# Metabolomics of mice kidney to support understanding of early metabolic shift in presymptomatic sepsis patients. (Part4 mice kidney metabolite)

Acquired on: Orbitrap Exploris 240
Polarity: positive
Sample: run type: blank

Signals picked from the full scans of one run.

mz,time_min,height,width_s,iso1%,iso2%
192.008,13.90,5.7e4,6,-,-
614.484,13.90,5.6e4,9,-,-
601.375,13.91,9.6e4,13,-,-
209.190,13.91,8.3e4,107,-,-
524.416,13.91,6.8e4,5,-,-
309.241,13.91,5.9e4,12,-,-
369.240,13.91,5.7e4,9,-,-
308.295,13.92,1.1e5,7,-,-
600.698,13.92,9.3e4,42,-,-
397.272,13.92,6.5e4,16,-,-
193.970,13.92,6.2e4,13,-,-
282.204,13.92,6.1e4,5,-,-
97.101,13.92,6.0e4,23,-,-
199.133,13.92,5.8e4,14,-,-
184.144,13.92,5.7e4,7,-,-
177.112,13.92,5.5e4,5,-,-
139.075,13.94,7.1e4,25,-,-
244.227,13.94,6.3e4,11,-,-
393.297,13.94,5.9e4,7,-,-
127.112,13.95,7.6e4,12,-,-
612.469,13.95,6.8e4,7,-,-
331.889,13.95,5.9e4,15,-,-
716.438,13.95,5.8e4,3,-,-
496.421,13.96,3.0e5,7,28,-
549.507,13.96,5.7e4,9,-,-
114.055,13.96,5.2e4,5,-,-
352.160,13.97,7.6e4,5,-,-
535.335,13.98,1.0e5,142,-,-
512.416,13.99,9.1e4,103,-,-
385.136,13.99,7.9e4,13,-,-
639.398,13.99,5.0e4,9,-,-
127.075,14.00,6.9e4,10,-,-
573.359,14.00,6.9e4,11,-,-
359.243,14.00,6.6e4,21,-,-
152.969,14.00,6.4e4,13,-,-
142.123,14.00,5.8e4,6,-,-
88.087,14.00,5.6e4,7,-,-
565.855,14.01,6.8e4,13,-,-
287.269,14.02,8.1e4,13,-,-
253.142,14.02,7.5e4,87,-,-
